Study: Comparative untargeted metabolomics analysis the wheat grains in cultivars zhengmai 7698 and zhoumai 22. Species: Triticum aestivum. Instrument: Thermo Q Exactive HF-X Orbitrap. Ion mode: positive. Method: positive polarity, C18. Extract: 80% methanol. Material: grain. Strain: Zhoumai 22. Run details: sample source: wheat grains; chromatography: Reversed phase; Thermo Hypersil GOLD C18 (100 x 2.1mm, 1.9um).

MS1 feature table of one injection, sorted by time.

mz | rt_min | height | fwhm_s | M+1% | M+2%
327.2202 | 11.59 | 4.9e6 | 10 | - | -
329.7438 | 11.59 | 4.1e6 | 13 | - | -
658.4885 | 11.60 | 6.0e6 | 16 | - | -
319.1947 | 11.61 | 1.5e7 | 19 | 28 | -
779.0511 | 11.61 | 1.1e7 | 16 | - | -
485.3604 | 11.61 | 1.0e7 | 8 | 31 | -
149.0270 | 11.61 | 7.3e6 | 2 | - | -
449.3393 | 11.61 | 4.5e6 | 7 | - | -
351.2208 | 11.62 | 2.1e7 | 20 | - | -
329.2420 | 11.62 | 9.2e6 | 11 | - | -
1157.8326 | 11.62 | 5.8e6 | 13 | 70 | -
263.9936 | 11.62 | 4.0e6 | 23 | - | -
528.7200 | 11.63 | 1.6e7 | 18 | 55 | -
397.7542 | 11.63 | 1.2e7 | 18 | - | -
813.6195 | 11.63 | 6.3e6 | 16 | - | -
148.9782 | 11.63 | 6.0e6 | 6 | - | -
359.2469 | 11.63 | 5.5e6 | 17 | - | -
116.9900 | 11.64 | 7.9e6 | 5 | - | -
633.4851 | 11.64 | 4.5e6 | 14 | 51 | -
658.6777 | 11.64 | 3.9e6 | 12 | 56 | -
657.4850 | 11.65 | 1.4e7 | 16 | - | -
762.5910 | 11.65 | 1.2e7 | 15 | 22 | -
593.6989 | 11.65 | 8.0e6 | 16 | 58 | -
149.0324 | 11.65 | 5.5e6 | 10 | - | -
554.5145 | 11.65 | 4.6e6 | 8 | 47 | -
757.0438 | 11.65 | 4.2e6 | 11 | - | -
149.0186 | 11.66 | 1.6e7 | 6 | - | -
149.0034 | 11.66 | 9.2e6 | 13 | - | -
117.0098 | 11.66 | 5.8e6 | 5 | - | -
262.9927 | 11.66 | 2.6e7 | 25 | - | -
473.6910 | 11.66 | 7.3e6 | 17 | 51 | -
248.9771 | 11.66 | 6.5e6 | 21 | - | -
116.9621 | 11.66 | 4.9e6 | 15 | - | -
257.0100 | 11.66 | 4.1e6 | 18 | - | -
268.9483 | 11.66 | 3.9e6 | 16 | - | -
167.0592 | 11.67 | 1.7e7 | 22 | - | -
608.5015 | 11.67 | 1.7e7 | 11 | 43 | -
441.8811 | 11.67 | 5.9e6 | 10 | - | -
800.5184 | 11.67 | 5.3e6 | 10 | - | -
139.0255 | 11.67 | 5.1e6 | 19 | - | -
385.9073 | 11.67 | 4.9e6 | 13 | - | -
181.0346 | 11.67 | 4.5e6 | 21 | - | -
538.8862 | 11.67 | 4.0e6 | 17 | - | -
382.9288 | 11.67 | 3.9e6 | 23 | - | -
392.9148 | 11.67 | 3.8e6 | 14 | - | -
219.0542 | 11.67 | 3.8e6 | 20 | - | -
378.2624 | 11.68 | 2.1e7 | 10 | - | -
431.7148 | 11.68 | 1.8e7 | 19 | 46 | -
168.0308 | 11.68 | 1.5e7 | 19 | - | -
116.9909 | 11.68 | 1.3e7 | 11 | - | -
419.7370 | 11.68 | 9.9e6 | 9 | - | -
604.7915 | 11.68 | 9.4e6 | 15 | - | -
280.9747 | 11.68 | 7.4e6 | 17 | - | -
362.8861 | 11.68 | 7.2e6 | 16 | - | -
380.8950 | 11.68 | 7.0e6 | 16 | - | -
280.9657 | 11.68 | 5.1e6 | 19 | - | -
232.9284 | 11.69 | 2.6e7 | 17 | - | -
230.9665 | 11.69 | 2.3e7 | 22 | - | -
149.0060 | 11.69 | 2.0e7 | 4 | - | -
163.0279 | 11.69 | 1.7e7 | 20 | - | -
264.9903 | 11.69 | 6.1e6 | 20 | - | -
232.9645 | 11.69 | 5.8e6 | 21 | - | -
116.9796 | 11.69 | 5.7e6 | 13 | - | -
221.6124 | 11.69 | 4.4e6 | 13 | - | -
282.9631 | 11.70 | 1.6e7 | 19 | - | -
116.9810 | 11.70 | 1.5e7 | 14 | - | -
249.1011 | 11.70 | 5.2e6 | 16 | - | -
655.4653 | 11.70 | 4.4e6 | 12 | - | -
408.7461 | 11.70 | 4.3e6 | 10 | 47 | -
409.9315 | 11.70 | 4.1e6 | 17 | - | -
344.8757 | 11.71 | 2.0e7 | 16 | - | -
394.9125 | 11.71 | 1.6e7 | 16 | - | -
136.0364 | 11.71 | 7.7e6 | 18 | - | -
217.0750 | 11.71 | 6.5e6 | 16 | - | -
398.2558 | 11.71 | 5.8e6 | 18 | - | -
451.3549 | 11.71 | 5.6e6 | 9 | - | -
355.2522 | 11.71 | 4.7e6 | 18 | - | -
420.2386 | 11.71 | 4.2e6 | 9 | - | -
154.0150 | 11.71 | 4.1e6 | 23 | - | -
321.2105 | 11.71 | 4.1e6 | 15 | - | -
153.0435 | 11.72 | 1.7e7 | 22 | - | -
327.2272 | 11.72 | 9.8e6 | 11 | 52 | -
425.7853 | 11.72 | 5.9e6 | 16 | - | -
106.9999 | 11.72 | 5.8e6 | 18 | - | -
116.9631 | 11.72 | 5.4e6 | 3 | - | -
699.4511 | 11.72 | 4.3e6 | 12 | - | -
203.0594 | 11.72 | 4.2e6 | 18 | - | -
474.8336 | 11.73 | 2.8e7 | 15 | 11 | -
149.0029 | 11.73 | 2.0e7 | 5 | - | -
116.9794 | 11.73 | 1.5e7 | 7 | - | -
491.7217 | 11.73 | 1.3e7 | 13 | 32 | -
874.4836 | 11.73 | 8.5e6 | 22 | 45 | -
131.0018 | 11.73 | 7.9e6 | 20 | - | -
844.5360 | 11.73 | 7.0e6 | 15 | 43 | -
636.8178 | 11.73 | 6.5e6 | 15 | - | -
594.7059 | 11.73 | 5.1e6 | 12 | - | -
492.8438 | 11.73 | 4.6e6 | 13 | - | -
624.4752 | 11.73 | 4.5e6 | 11 | 48 | -
533.6980 | 11.73 | 4.2e6 | 13 | - | -
395.3675 | 11.73 | 4.0e6 | 8 | - | -
653.4540 | 11.74 | 2.7e7 | 12 | - | -
353.2365 | 11.74 | 1.2e7 | 14 | - | -
149.0270 | 11.74 | 1.0e7 | 6 | - | -
149.0448 | 11.74 | 8.4e6 | 12 | - | -
152.0085 | 11.74 | 7.8e6 | 9 | - | -
148.9939 | 11.74 | 7.8e6 | 9 | - | -
780.4858 | 11.74 | 6.8e6 | 17 | 40 | -
246.9321 | 11.74 | 5.8e6 | 15 | - | -
116.9725 | 11.74 | 5.4e6 | 8 | - | -
148.9876 | 11.74 | 5.0e6 | 8 | - | -
563.1725 | 11.74 | 4.9e6 | 15 | 58 | -
226.9993 | 11.74 | 4.3e6 | 20 | - | -
464.7485 | 11.75 | 2.5e7 | 13 | - | -
250.9370 | 11.75 | 2.4e7 | 17 | - | -
149.0047 | 11.75 | 2.0e7 | 8 | - | -
279.9736 | 11.75 | 2.0e7 | 19 | - | -
649.5015 | 11.75 | 1.4e7 | 9 | 41 | -
148.9967 | 11.75 | 1.0e7 | 4 | - | -
149.0237 | 11.75 | 1.0e7 | 6 | - | -
116.9961 | 11.75 | 7.8e6 | 5 | - | -
116.9748 | 11.75 | 7.6e6 | 9 | - | -
218.9492 | 11.75 | 7.1e6 | 20 | - | -
411.7697 | 11.75 | 6.6e6 | 15 | - | -
204.9700 | 11.75 | 6.5e6 | 16 | - | -
410.7619 | 11.75 | 5.0e6 | 18 | 70 | -
406.7479 | 11.75 | 4.4e6 | 8 | 46 | -
491.2201 | 11.76 | 2.4e7 | 13 | - | -
378.8952 | 11.76 | 4.5e6 | 14 | - | -
433.2241 | 11.76 | 4.1e6 | 12 | - | -
116.9909 | 11.77 | 1.6e7 | 11 | - | -
654.4572 | 11.77 | 1.3e7 | 11 | - | -
117.0091 | 11.77 | 6.4e6 | 14 | - | -
221.6149 | 11.77 | 4.3e6 | 8 | - | -
873.4804 | 11.78 | 1.7e7 | 23 | - | -
465.2506 | 11.78 | 1.3e7 | 11 | 28 | -
897.4803 | 11.78 | 9.8e6 | 15 | 51 | -
529.7273 | 11.78 | 9.5e6 | 13 | 50 | -
533.1964 | 11.78 | 8.4e6 | 11 | - | -
544.1992 | 11.78 | 4.6e6 | 9 | - | -
521.1965 | 11.79 | 1.4e7 | 14 | 54 | -
432.7222 | 11.79 | 8.4e6 | 15 | - | -
480.2244 | 11.79 | 7.4e6 | 17 | - | -
490.8061 | 11.79 | 5.8e6 | 11 | - | -
149.0193 | 11.80 | 2.0e7 | 14 | - | -
433.3444 | 11.80 | 1.5e7 | 9 | 33 | -
148.9989 | 11.80 | 1.0e7 | 9 | - | -
411.3624 | 11.80 | 8.0e6 | 9 | 36 | -
449.3183 | 11.80 | 5.7e6 | 8 | 33 | -
149.0280 | 11.81 | 8.0e6 | 7 | - | -
148.9788 | 11.81 | 7.4e6 | 15 | - | -
116.9774 | 11.81 | 6.5e6 | 22 | - | -
116.9973 | 11.81 | 6.1e6 | 6 | - | -
116.9630 | 11.81 | 5.8e6 | 8 | - | -
471.7271 | 11.81 | 4.0e6 | 8 | - | -
230.8902 | 11.83 | 1.4e7 | 15 | - | -
263.9196 | 11.83 | 6.1e6 | 15 | - | -
149.0050 | 11.84 | 1.9e7 | 10 | - | -
116.9811 | 11.84 | 1.3e7 | 5 | - | -
392.8741 | 11.84 | 7.9e6 | 13 | - | -
149.0482 | 11.84 | 4.1e6 | 6 | - | -
214.9900 | 11.86 | 1.8e7 | 5 | - | -
247.0165 | 11.86 | 1.3e7 | 4 | - | -
344.9478 | 11.86 | 9.3e6 | 5 | - | -
295.9603 | 11.86 | 5.1e6 | 5 | - | -
312.9219 | 11.86 | 4.6e6 | 5 | - | -
398.8995 | 11.86 | 4.5e6 | 6 | - | -
286.9108 | 11.86 | 3.8e6 | 5 | - | -
268.9412 | 11.87 | 1.7e7 | 5 | - | -
284.9138 | 11.87 | 1.2e7 | 5 | - | -
138.9834 | 11.87 | 1.1e7 | 6 | - | -
166.0026 | 11.87 | 6.7e6 | 5 | - | -
270.9385 | 11.87 | 5.8e6 | 5 | - | -
233.0006 | 11.87 | 5.2e6 | 4 | - | -
171.0098 | 11.87 | 5.2e6 | 6 | - | -
140.9803 | 11.87 | 3.9e6 | 5 | - | -
236.9153 | 11.88 | 7.7e6 | 6 | - | -
154.9557 | 11.88 | 6.9e6 | 6 | - | -
116.9925 | 11.89 | 6.6e6 | 5 | - | -
